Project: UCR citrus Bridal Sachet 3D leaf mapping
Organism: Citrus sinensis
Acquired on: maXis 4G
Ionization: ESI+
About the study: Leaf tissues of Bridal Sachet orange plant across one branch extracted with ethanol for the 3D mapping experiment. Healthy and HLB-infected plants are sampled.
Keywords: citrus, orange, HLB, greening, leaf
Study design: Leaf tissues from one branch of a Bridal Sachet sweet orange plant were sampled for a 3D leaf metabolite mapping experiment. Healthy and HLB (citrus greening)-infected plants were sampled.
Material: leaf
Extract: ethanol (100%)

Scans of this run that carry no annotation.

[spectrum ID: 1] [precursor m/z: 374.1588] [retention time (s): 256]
325.122,1.000
374.163,0.588
211.061,0.425
244.096,0.356
333.115,0.225
224.075,0.212
237.091,0.196
237.054,0.177
333.151,0.160
156.039,0.154
147.039,0.121
269.114,0.118
203.028,0.114
221.114,0.108
325.652,0.108
252.095,0.105
318.113,0.105
226.985,0.098
315.062,0.098
268.090,0.095
116.026,0.091
205.087,0.091
284.122,0.091
311.062,0.091
134.083,0.088
163.074,0.085
213.097,0.085
365.159,0.085
131.086,0.082
295.219,0.078
151.078,0.075
170.052,0.075
267.086,0.075
287.113,0.075
299.163,0.075
191.068,0.069

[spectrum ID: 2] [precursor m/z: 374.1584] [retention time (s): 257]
374.160,1.000
325.122,0.878
333.121,0.276
244.094,0.252
252.093,0.239
293.130,0.206
318.115,0.197
287.114,0.172
156.037,0.094
191.024,0.087
334.123,0.075
293.053,0.073
211.065,0.069
147.017,0.062
263.042,0.060
112.994,0.058
148.058,0.054
216.060,0.052
305.106,0.052
177.005,0.050
221.077,0.050
225.127,0.050
98.031,0.048
163.078,0.048
273.139,0.048
372.248,0.048
99.039,0.046
158.032,0.046
265.109,0.046
269.074,0.046
349.279,0.046
97.032,0.044
215.069,0.044
231.068,0.044
248.069,0.044
277.094,0.044

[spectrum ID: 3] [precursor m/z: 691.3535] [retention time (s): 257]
269.174,1.000
349.234,0.217
511.292,0.132
149.132,0.101
367.247,0.098
270.174,0.095
413.214,0.093
529.298,0.093
275.197,0.089
229.141,0.084
177.131,0.081
512.298,0.079
287.196,0.078
447.722,0.076
368.257,0.073
247.170,0.067
512.278,0.067
163.066,0.065
163.111,0.061
173.049,0.059
431.227,0.059
160.070,0.057
446.210,0.054
513.701,0.054
673.335,0.053
229.079,0.051
426.116,0.051
688.740,0.051
81.069,0.050
171.077,0.050
575.263,0.050
229.202,0.048
429.474,0.048
87.045,0.047
109.031,0.047
175.051,0.047

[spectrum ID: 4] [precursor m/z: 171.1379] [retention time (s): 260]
171.139,1.000
95.085,0.267
153.121,0.133
166.023,0.105
83.048,0.098
129.094,0.098
168.844,0.095
129.972,0.074
83.083,0.070
125.139,0.070
167.950,0.063
150.008,0.049

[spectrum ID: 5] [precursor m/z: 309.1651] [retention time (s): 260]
309.165,1.000
179.151,0.144
307.181,0.130
131.002,0.119
225.043,0.097
115.070,0.094
190.962,0.094
149.097,0.090
163.158,0.090
139.051,0.083
230.120,0.076
193.112,0.072
302.226,0.072
158.063,0.065
180.994,0.065
222.017,0.058
292.196,0.058

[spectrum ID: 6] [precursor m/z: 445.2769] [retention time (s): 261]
445.276,1.000
443.267,0.092
443.228,0.067
394.164,0.045
315.949,0.036
234.169,0.034
390.177,0.031
384.064,0.030
346.063,0.028
353.057,0.026
353.176,0.026
163.021,0.025
233.035,0.025
267.077,0.025
330.027,0.025
230.156,0.024
254.189,0.024
233.156,0.023
345.041,0.022
381.668,0.022
231.133,0.021
261.125,0.021
315.179,0.021
315.147,0.021
426.319,0.021
301.090,0.020
175.132,0.019
253.114,0.019
425.322,0.019
413.188,0.018
85.025,0.017
322.078,0.017
150.060,0.016
191.140,0.016
378.169,0.016
248.201,0.015

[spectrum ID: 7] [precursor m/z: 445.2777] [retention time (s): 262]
445.277,1.000
443.256,0.090
177.051,0.030
222.128,0.030
264.099,0.030
239.133,0.029
155.076,0.025
442.331,0.023
285.104,0.021
330.060,0.021
352.101,0.021
97.030,0.020
241.111,0.020
355.156,0.020
412.222,0.019
118.095,0.018
330.037,0.018
364.932,0.018
115.054,0.017
436.006,0.017
160.076,0.016
289.018,0.016
176.992,0.016
415.067,0.016
439.057,0.016
360.055,0.015
425.274,0.015
81.033,0.013
423.108,0.013
239.080,0.012
360.008,0.012
361.953,0.010
413.123,0.010
371.707,0.009

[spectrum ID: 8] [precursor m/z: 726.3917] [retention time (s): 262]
723.378,1.000
679.383,0.567
724.381,0.502
680.394,0.237
349.237,0.198
637.365,0.123
175.076,0.116
269.182,0.106
567.693,0.086
257.189,0.082
345.155,0.071
475.325,0.071
368.251,0.065
458.338,0.065
137.094,0.062
271.137,0.062
706.127,0.062
283.129,0.060
464.273,0.060
475.268,0.060
281.085,0.058
527.281,0.058
569.265,0.058
217.093,0.056
243.116,0.056
286.102,0.056
441.362,0.056
620.667,0.056
304.142,0.054
457.302,0.054
575.139,0.054
615.815,0.054
158.959,0.052
175.097,0.052
273.182,0.052
275.174,0.052

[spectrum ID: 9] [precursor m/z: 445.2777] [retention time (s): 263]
445.278,1.000
233.178,0.039
247.138,0.030
164.869,0.021
173.010,0.021
284.125,0.021
173.130,0.019
271.145,0.018
87.011,0.017
441.144,0.017
375.095,0.017
398.195,0.017
443.275,0.017
258.116,0.016
313.151,0.015
405.055,0.015
289.289,0.014
428.063,0.014
443.527,0.014
136.118,0.014
189.087,0.014
285.137,0.014
286.130,0.014
326.181,0.014
442.666,0.014
286.769,0.013
443.143,0.013
149.097,0.012
260.108,0.012
385.128,0.012
225.108,0.012
397.107,0.012
403.954,0.012
287.746,0.009
426.469,0.009
440.187,0.008

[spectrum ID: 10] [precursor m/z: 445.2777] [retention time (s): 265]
445.281,1.000
443.270,0.080
412.872,0.068
427.280,0.059
281.072,0.057
245.009,0.054
349.252,0.052
313.193,0.046
330.992,0.046
386.151,0.044
402.103,0.037
84.089,0.036
177.057,0.036
248.090,0.034
135.081,0.033
325.115,0.033
409.122,0.033
419.066,0.031
186.077,0.029
413.392,0.029
427.320,0.029
222.045,0.028
386.045,0.028
413.168,0.028
299.113,0.026
426.326,0.026
164.919,0.024
389.119,0.024
413.479,0.024
411.755,0.021
322.996,0.018

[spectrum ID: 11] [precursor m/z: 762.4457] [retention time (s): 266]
762.442,1.000
479.355,0.635
497.375,0.572
723.420,0.383
681.409,0.270
480.361,0.230
498.366,0.225
335.085,0.203
133.085,0.167
475.357,0.162
229.142,0.158
493.340,0.158
497.303,0.158
177.116,0.149
268.154,0.149
481.363,0.149
165.089,0.144
327.211,0.144
425.158,0.135
477.309,0.135
168.106,0.131
89.060,0.126
389.259,0.126
479.199,0.126
570.228,0.126
703.213,0.126
177.047,0.122
191.068,0.122
204.191,0.122
329.095,0.122
696.256,0.122
713.306,0.122
745.432,0.122
308.129,0.117
445.140,0.117
681.366,0.117

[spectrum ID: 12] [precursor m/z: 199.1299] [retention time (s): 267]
81.031,1.000
139.072,0.336
199.129,0.153
149.025,0.117
112.045,0.109
99.082,0.091
111.041,0.091
139.047,0.091
83.084,0.080
113.096,0.077
187.079,0.069
164.983,0.062
176.969,0.055

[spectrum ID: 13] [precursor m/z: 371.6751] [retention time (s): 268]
371.675,1.000
343.080,0.388
327.650,0.174
344.082,0.108
335.663,0.106
349.663,0.089
299.139,0.079
357.092,0.078
315.083,0.077
362.676,0.075
327.047,0.067
340.656,0.065
349.692,0.054
153.020,0.052
285.134,0.052
313.030,0.051
328.148,0.046
187.076,0.043
290.140,0.043
341.166,0.043
314.157,0.042
326.657,0.042
358.099,0.041
181.029,0.035
250.127,0.034
319.175,0.034
198.819,0.033
350.677,0.033
281.135,0.030
329.059,0.028
197.010,0.027
183.055,0.026
249.128,0.026
257.129,0.026
286.125,0.026
342.072,0.026

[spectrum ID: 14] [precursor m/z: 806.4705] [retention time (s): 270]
806.477,1.000
541.394,0.603
523.380,0.388
767.458,0.270
768.446,0.248
133.085,0.239
177.113,0.177
523.327,0.168
543.398,0.152
524.400,0.146
145.045,0.140
524.335,0.109
127.043,0.106
384.192,0.106
206.055,0.102
117.093,0.099
169.005,0.099
252.124,0.099
563.401,0.096
285.236,0.093
542.403,0.093
111.110,0.090
241.074,0.090
592.375,0.090
83.050,0.087
317.204,0.087
451.180,0.087
89.062,0.084
333.099,0.084
724.295,0.084
179.030,0.081
327.191,0.081
371.219,0.081
198.084,0.078
309.097,0.078
341.164,0.078

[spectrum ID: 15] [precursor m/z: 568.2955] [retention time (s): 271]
99.043,1.000
347.171,0.264
518.702,0.203
226.100,0.194
395.110,0.189
373.130,0.159
399.103,0.150
326.091,0.141
329.112,0.137
229.922,0.132
231.128,0.128
100.040,0.123
124.074,0.123
100.849,0.115
188.984,0.115
295.150,0.110
372.165,0.110
268.166,0.106
285.096,0.106
450.072,0.106
526.505,0.101
560.711,0.101
223.069,0.097
304.158,0.097
468.006,0.097
319.058,0.093
415.098,0.093
501.222,0.093
282.130,0.088
344.137,0.088
347.134,0.088
391.200,0.088
510.962,0.088
233.066,0.084
317.066,0.084
465.142,0.084

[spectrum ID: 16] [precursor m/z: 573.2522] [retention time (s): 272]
570.307,1.000
433.273,0.525
381.216,0.492
291.223,0.476
121.064,0.459
154.091,0.426
127.036,0.410
283.237,0.393
390.157,0.393
406.152,0.393
419.024,0.393
159.118,0.377
477.705,0.377
559.390,0.377
512.677,0.361
137.131,0.328
240.128,0.328
349.179,0.328
452.189,0.328
191.021,0.312
396.126,0.312
552.258,0.312
89.055,0.295
136.101,0.295
231.050,0.295
361.051,0.295
392.247,0.295
538.116,0.295
569.324,0.295
147.049,0.279
416.028,0.279
571.333,0.279
468.115,0.262
532.299,0.262
223.111,0.246
344.134,0.246

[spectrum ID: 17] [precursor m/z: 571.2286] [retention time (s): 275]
571.229,1.000
159.116,0.225
323.175,0.198
117.070,0.068
177.128,0.067
569.291,0.054
324.176,0.048
160.120,0.030
147.055,0.028
127.039,0.028
305.165,0.018
115.052,0.017
118.073,0.016
201.128,0.015
389.159,0.013
527.233,0.012
131.086,0.011
99.045,0.011
109.028,0.011
159.030,0.011
169.100,0.010
183.123,0.009
105.071,0.009
145.049,0.009
267.144,0.008
371.149,0.008
116.058,0.008
231.047,0.008
249.128,0.007
306.174,0.006
147.117,0.006
145.099,0.005

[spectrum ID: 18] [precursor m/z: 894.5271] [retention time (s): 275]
894.531,1.000
443.127,0.332
611.435,0.233
855.485,0.226
345.057,0.221
629.442,0.186
346.062,0.182
433.132,0.121
891.404,0.106
127.039,0.103
444.127,0.093
133.082,0.088
814.477,0.088
795.487,0.076
177.109,0.073
454.184,0.069
85.025,0.067
434.143,0.067
630.446,0.064
813.488,0.062
348.072,0.061
475.143,0.061
612.419,0.061
690.333,0.061
90.062,0.059
97.026,0.059
305.257,0.059
592.381,0.059
187.062,0.057
633.416,0.057
287.140,0.054
459.278,0.054
793.340,0.054
856.498,0.054
337.125,0.052
528.257,0.052

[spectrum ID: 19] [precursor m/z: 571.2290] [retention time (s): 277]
571.229,1.000
569.295,0.802
159.117,0.280
323.176,0.169
324.180,0.066
147.058,0.053
131.087,0.052
127.039,0.049
568.297,0.046
117.069,0.044
479.274,0.040
185.103,0.036
305.133,0.035
286.032,0.032
407.242,0.031
151.017,0.030
145.055,0.029
201.127,0.029
219.017,0.029
343.023,0.029
155.083,0.028
177.122,0.028
546.692,0.028
249.059,0.027
379.211,0.027
456.156,0.027
461.736,0.027
480.268,0.027
457.189,0.026
526.999,0.026
251.078,0.025
321.122,0.025
533.020,0.025
89.061,0.024
147.116,0.024
160.120,0.024

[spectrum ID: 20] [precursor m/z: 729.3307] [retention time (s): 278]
729.338,1.000
567.284,0.155
727.397,0.155
685.276,0.111
207.066,0.108
459.281,0.108
221.068,0.105
460.153,0.102
401.175,0.099
663.193,0.096
460.080,0.091
493.152,0.088
726.335,0.088
121.098,0.085
161.132,0.079
168.077,0.079
234.106,0.079
233.109,0.076
382.220,0.076
412.783,0.073
504.183,0.073
197.081,0.070
247.057,0.070
295.098,0.070
371.148,0.070
155.104,0.067
212.014,0.067
361.149,0.067
462.565,0.067
526.193,0.067
613.912,0.067
131.044,0.064
365.110,0.064
643.231,0.064
165.128,0.061
582.764,0.061

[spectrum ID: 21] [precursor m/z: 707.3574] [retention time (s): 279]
365.234,1.000
285.174,0.389
383.245,0.271
253.144,0.221
273.189,0.198
291.197,0.178
133.106,0.175
367.239,0.165
366.238,0.158
165.127,0.139
528.291,0.135
271.154,0.132
179.120,0.129
151.112,0.122
347.230,0.122
209.022,0.119
509.292,0.116
316.071,0.106
257.159,0.102
268.877,0.102
535.171,0.102
384.244,0.099
493.280,0.099
123.123,0.096
269.138,0.096
395.104,0.096
568.137,0.096
149.092,0.092
353.068,0.092
409.233,0.092
127.052,0.089
137.092,0.089
215.103,0.089
121.096,0.083
132.073,0.083
229.069,0.083

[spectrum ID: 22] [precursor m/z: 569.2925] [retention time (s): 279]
569.295,1.000
567.269,0.148
325.867,0.062
471.214,0.058
395.715,0.053
432.154,0.051
469.824,0.050
471.309,0.050
131.083,0.045
549.271,0.044
105.031,0.042
160.119,0.042
281.167,0.042
323.140,0.042
549.181,0.042
217.157,0.041
491.717,0.041
333.192,0.039
472.226,0.039
479.263,0.039
480.061,0.039
383.239,0.037
527.271,0.037
131.000,0.036
213.061,0.036
389.216,0.036
421.248,0.036
84.043,0.034
177.056,0.034
177.113,0.034
237.113,0.034
373.140,0.034
480.809,0.034
303.147,0.033
345.080,0.033
407.232,0.033

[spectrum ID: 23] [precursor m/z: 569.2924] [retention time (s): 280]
569.291,1.000
567.288,0.069
323.206,0.047
439.008,0.042
481.222,0.037
567.220,0.037
329.137,0.035
407.242,0.035
428.704,0.034
548.754,0.033
471.218,0.032
117.070,0.028
407.176,0.028
467.179,0.028
201.880,0.027
372.165,0.027
558.877,0.027
243.117,0.026
319.226,0.026
551.300,0.026
208.094,0.025
243.157,0.025
298.676,0.025
371.193,0.025
566.262,0.025
346.108,0.024
440.175,0.024
472.220,0.024
159.122,0.023
252.130,0.023
293.128,0.023
304.138,0.023
306.129,0.023
436.143,0.023
565.550,0.023
277.073,0.022

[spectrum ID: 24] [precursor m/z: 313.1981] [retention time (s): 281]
313.200,1.000
311.183,0.070
263.011,0.051
182.119,0.048
183.093,0.048
265.091,0.044
269.107,0.039
241.218,0.036
295.221,0.034
276.193,0.032
311.259,0.032
149.057,0.029

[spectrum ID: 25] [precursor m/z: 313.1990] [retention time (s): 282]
313.198,1.000
105.028,0.047
85.031,0.043
197.109,0.039
311.205,0.037
217.090,0.034
275.200,0.031
159.137,0.028
186.147,0.028
231.017,0.028
281.083,0.028
221.069,0.026
248.000,0.018

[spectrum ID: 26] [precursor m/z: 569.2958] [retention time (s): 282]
569.293,1.000
191.006,0.143
565.602,0.127
213.036,0.107
215.042,0.104
301.242,0.101
147.120,0.097
476.168,0.094
567.274,0.094
213.100,0.091
247.077,0.091
321.228,0.091
349.086,0.091
407.180,0.091
454.275,0.091
317.217,0.088
127.155,0.084
385.139,0.084
391.068,0.084
256.090,0.081
434.068,0.081
225.281,0.078
446.134,0.078
481.108,0.078
310.205,0.075
427.259,0.075
483.199,0.075
319.158,0.071
355.719,0.071
432.098,0.071
457.207,0.071
503.711,0.071
109.100,0.068
286.167,0.068
472.685,0.068
179.102,0.065

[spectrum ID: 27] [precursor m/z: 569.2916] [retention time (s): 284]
569.298,1.000
99.042,0.161
567.293,0.137
549.800,0.123
339.202,0.119
293.018,0.105
189.055,0.098
421.272,0.095
456.147,0.095
483.216,0.095
181.050,0.091
308.136,0.091
356.186,0.091
563.256,0.088
174.060,0.084
199.065,0.084
213.122,0.084
255.137,0.084
461.218,0.084
287.048,0.081
263.017,0.077
328.082,0.077
459.233,0.077
81.068,0.074
132.009,0.074
275.198,0.074
324.179,0.074
327.715,0.074
469.020,0.074
147.113,0.070
297.080,0.070
567.730,0.070
267.156,0.067
338.168,0.067
353.116,0.067
526.019,0.067

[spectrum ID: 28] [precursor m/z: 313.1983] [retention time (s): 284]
254.056,1.000
282.051,0.571
300.063,0.437
313.198,0.220
271.055,0.168
283.047,0.142
299.059,0.142
119.052,0.134
116.060,0.131
257.045,0.127
118.091,0.123
255.073,0.123
183.125,0.119
284.046,0.116
197.024,0.104
269.044,0.097
237.022,0.093
253.091,0.093
152.001,0.090
199.033,0.090
136.014,0.082
181.069,0.082
256.035,0.075
277.931,0.075
226.063,0.071
183.098,0.067
223.079,0.067
287.082,0.067
180.052,0.063
223.129,0.063
149.059,0.060
309.909,0.041

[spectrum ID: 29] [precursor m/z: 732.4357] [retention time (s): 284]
729.332,1.000
730.328,0.578
449.341,0.255
467.361,0.216
133.082,0.170
450.348,0.158
729.269,0.155
567.267,0.126
89.054,0.119
651.386,0.119
693.393,0.097
283.178,0.090
164.120,0.087
438.925,0.087
177.063,0.085
468.369,0.083
201.042,0.080
313.145,0.078
719.203,0.078
319.160,0.075
303.137,0.073
683.312,0.073
732.433,0.073
109.033,0.070
147.040,0.068
333.141,0.068
449.188,0.068
207.066,0.066
319.196,0.066
165.067,0.061
109.107,0.058
177.116,0.058
405.239,0.058
518.243,0.058
256.075,0.056
484.837,0.056

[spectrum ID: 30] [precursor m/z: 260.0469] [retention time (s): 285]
226.044,1.000
224.064,0.909
225.047,0.891
260.047,0.777
223.063,0.426
227.041,0.419
195.037,0.279
209.011,0.194
186.030,0.174
241.023,0.165
207.037,0.161
158.023,0.147
223.037,0.145
149.004,0.126
167.052,0.126
210.012,0.105
196.029,0.099
228.051,0.087
167.003,0.085
132.959,0.083
228.935,0.074
197.017,0.060
166.036,0.054
244.982,0.054
151.066,0.052
167.024,0.052
187.017,0.052
194.999,0.050
208.146,0.050
169.037,0.048
180.981,0.048
184.987,0.048
224.979,0.045
211.001,0.043
242.027,0.043
168.989,0.041

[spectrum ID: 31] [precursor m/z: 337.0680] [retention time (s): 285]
337.071,1.000
327.197,0.168
144.092,0.150
202.112,0.127
163.050,0.118
316.076,0.118
95.085,0.109
87.082,0.105
293.051,0.105
298.968,0.100
177.098,0.091
206.995,0.086
299.035,0.086
307.029,0.086
217.159,0.082
296.976,0.082
319.159,0.082
335.005,0.082
281.012,0.077
302.199,0.077
319.985,0.077
332.995,0.077
172.949,0.064
291.197,0.055
300.954,0.055

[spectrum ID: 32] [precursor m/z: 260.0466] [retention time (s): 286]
225.045,1.000
226.042,0.804
224.069,0.669
260.049,0.580
227.040,0.559
186.028,0.363
223.065,0.291
195.034,0.279
228.045,0.162
187.029,0.129
158.023,0.110
133.016,0.105
208.026,0.105
209.006,0.099
184.990,0.086
168.023,0.084
196.034,0.082
229.029,0.070
187.127,0.068
198.033,0.068
243.000,0.065
207.033,0.063
150.989,0.061
159.017,0.061
170.040,0.059
210.003,0.055
224.935,0.053
167.053,0.051
209.050,0.051
252.028,0.051
91.059,0.046
167.031,0.046
251.044,0.046
132.960,0.044
180.969,0.042
211.006,0.042

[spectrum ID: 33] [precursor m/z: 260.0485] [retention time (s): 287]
226.044,1.000
225.043,0.755
224.060,0.456
223.061,0.414
209.012,0.350
227.032,0.257
228.024,0.177
195.037,0.173
243.009,0.156
186.029,0.152
214.042,0.148
151.020,0.139
232.039,0.105
207.033,0.101
194.991,0.093
197.018,0.093
258.176,0.089
251.046,0.084
241.027,0.080
148.996,0.076
212.997,0.072
241.119,0.063
224.997,0.059
209.900,0.055
232.246,0.051
209.952,0.046

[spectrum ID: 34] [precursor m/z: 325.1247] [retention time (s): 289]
325.122,1.000
315.046,0.211
251.085,0.207
323.162,0.165
280.215,0.149
209.157,0.120
262.974,0.099
167.003,0.087
262.954,0.087
243.062,0.083
187.146,0.074
285.272,0.074
175.112,0.070
225.037,0.066
317.018,0.066
260.976,0.045

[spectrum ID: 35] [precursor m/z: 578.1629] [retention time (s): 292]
578.159,1.000
386.087,0.523
371.061,0.364
379.070,0.174
351.255,0.145
349.239,0.143
373.130,0.139
299.034,0.122
343.080,0.092
330.093,0.090
395.105,0.082
303.132,0.080
386.342,0.080
379.811,0.071
342.057,0.069
394.121,0.069
259.213,0.067
374.197,0.065
291.025,0.063
367.229,0.063
173.122,0.061
243.151,0.061
255.157,0.061
559.118,0.061
121.102,0.059
275.201,0.059
357.983,0.059
387.083,0.059
401.040,0.059
433.027,0.059
570.859,0.059
575.357,0.059
149.098,0.057
155.090,0.057
257.196,0.057
277.211,0.057

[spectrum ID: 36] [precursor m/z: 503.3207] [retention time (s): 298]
503.321,1.000
501.304,0.047
483.362,0.037
483.240,0.032
373.137,0.025
177.834,0.023
286.070,0.023
151.003,0.022
175.135,0.022
233.177,0.022
148.119,0.021
274.912,0.021
466.282,0.020
480.729,0.020
234.983,0.018
431.200,0.018
490.339,0.018
277.195,0.017
367.114,0.017
405.028,0.017
337.138,0.016
296.806,0.014
303.079,0.014
428.130,0.014
409.212,0.014
437.003,0.014
499.313,0.014
382.028,0.013
484.350,0.013
501.377,0.010

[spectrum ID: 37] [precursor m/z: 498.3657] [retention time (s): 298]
175.132,1.000
498.362,0.772
117.092,0.601
233.175,0.424
176.136,0.367
484.353,0.329
463.346,0.285
483.348,0.279
496.296,0.266
156.066,0.260
231.166,0.240
299.008,0.240
143.040,0.228
495.299,0.228
166.083,0.222
255.964,0.203
234.139,0.196
292.226,0.190
479.279,0.184
165.098,0.171
368.277,0.171
423.297,0.165
249.084,0.158
281.097,0.158
291.210,0.158
433.160,0.158
159.137,0.152
263.043,0.152
95.054,0.146
115.072,0.146
234.184,0.146
367.170,0.146
336.182,0.139
405.064,0.139
443.997,0.139
496.367,0.139

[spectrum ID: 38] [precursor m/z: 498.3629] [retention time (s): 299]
498.358,1.000
117.092,0.911
115.074,0.682
233.169,0.645
175.131,0.578
483.354,0.348
118.101,0.333
481.341,0.319
409.189,0.296
405.302,0.259
383.417,0.237
425.145,0.237
219.099,0.230
446.041,0.230
477.286,0.222
478.751,0.222
369.256,0.215
337.006,0.207
204.134,0.200
384.981,0.200
297.031,0.193
496.718,0.193
131.083,0.185
185.118,0.185
321.069,0.185
496.748,0.185
127.042,0.178
328.135,0.178
495.807,0.178
496.215,0.178
496.299,0.178
118.084,0.170
193.124,0.170
347.245,0.170
367.258,0.163
127.017,0.156

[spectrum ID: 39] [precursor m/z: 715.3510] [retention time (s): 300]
715.351,1.000
713.334,0.139
553.296,0.121
712.347,0.089
554.293,0.077
351.249,0.062
712.848,0.047
713.404,0.040
352.257,0.039
344.126,0.036
273.147,0.034
286.769,0.034
353.250,0.033
294.004,0.031
363.092,0.031
232.194,0.030
412.175,0.030
521.183,0.030
397.114,0.029
493.154,0.029
535.292,0.029
259.209,0.028
494.420,0.028
539.340,0.028
549.211,0.028
681.351,0.028
293.055,0.027
301.047,0.027
347.089,0.027
165.055,0.026
354.260,0.026
438.114,0.026
548.179,0.026
639.797,0.026
162.053,0.025
200.051,0.025

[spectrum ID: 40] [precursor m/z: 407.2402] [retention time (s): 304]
407.239,1.000
298.048,0.147
123.117,0.107
99.078,0.089
284.133,0.089
337.099,0.084
285.157,0.081
212.111,0.079
187.084,0.076
255.095,0.071
315.050,0.071
216.129,0.063
219.105,0.058
333.154,0.058
172.005,0.056
405.232,0.056
387.208,0.051
369.272,0.048
285.099,0.046
295.217,0.046
349.188,0.046
166.092,0.043
281.022,0.043
286.122,0.043
178.115,0.041
321.168,0.041
373.056,0.041
122.036,0.038
247.991,0.038
261.163,0.036
101.056,0.033
